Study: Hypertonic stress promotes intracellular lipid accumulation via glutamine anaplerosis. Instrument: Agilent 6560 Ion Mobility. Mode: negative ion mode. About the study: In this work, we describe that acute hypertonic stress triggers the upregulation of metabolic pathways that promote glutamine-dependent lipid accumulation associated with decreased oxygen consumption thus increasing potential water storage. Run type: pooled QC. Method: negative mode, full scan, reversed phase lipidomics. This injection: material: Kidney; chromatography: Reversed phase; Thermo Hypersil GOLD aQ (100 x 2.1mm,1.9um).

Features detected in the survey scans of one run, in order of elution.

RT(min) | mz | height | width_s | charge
14.98 | 757.0457 | 1.1e4 | 21 | -
14.98 | 533.0235 | 1.1e4 | 55 | -
14.98 | 192.9907 | 1.0e4 | 48 | -
14.98 | 857.0524 | 1.0e4 | 62 | -
14.98 | 259.1182 | 9.6e3 | 9 | -
14.98 | 1144.9267 | 9.5e3 | 25 | -
14.98 | 893.0559 | 9.2e3 | 54 | -
14.98 | 845.7670 | 8.8e3 | 35 | -
14.98 | 877.0540 | 8.7e3 | 43 | -
14.98 | 921.0583 | 8.6e3 | 28 | -
14.98 | 859.0540 | 8.6e3 | 22 | -
14.98 | 975.0631 | 8.5e3 | 9 | -
14.98 | 937.0589 | 8.4e3 | 23 | -
14.98 | 933.0595 | 8.4e3 | 23 | -
14.98 | 961.0612 | 7.6e3 | 23 | -
15.00 | 165.0402 | 1.6e4 | 5 | -
15.00 | 1194.9220 | 1.3e4 | 47 | -
15.00 | 567.0259 | 1.2e4 | 32 | -
15.00 | 242.9909 | 1.2e4 | 20 | -
15.00 | 379.0084 | 1.2e4 | 30 | -
15.00 | 599.0280 | 1.1e4 | 48 | -
15.00 | 833.7631 | 1.1e4 | 20 | -
15.00 | 337.0045 | 1.1e4 | 10 | -
15.00 | 244.9851 | 1.1e4 | 8 | -
15.00 | 347.0059 | 1.0e4 | 25 | -
15.00 | 461.0177 | 1.0e4 | 43 | -
15.00 | 793.0468 | 9.9e3 | 44 | -
15.00 | 875.7884 | 9.6e3 | 76 | -
15.00 | 931.0572 | 8.6e3 | 13 | -
15.00 | 947.0606 | 8.4e3 | 26 | -
15.00 | 915.0572 | 8.1e3 | 35 | -
15.00 | 979.0644 | 7.6e3 | 18 | -
15.02 | 936.6673 | 2.3e4 | 10 | 1
15.02 | 239.0591 | 1.5e4 | 5 | -
15.02 | 369.0037 | 1.3e4 | 27 | -
15.02 | 313.0778 | 1.2e4 | 4 | -
15.02 | 531.0182 | 1.2e4 | 44 | -
15.02 | 276.9924 | 1.2e4 | 15 | -
15.02 | 375.0051 | 1.1e4 | 44 | -
15.02 | 523.0221 | 1.1e4 | 49 | -
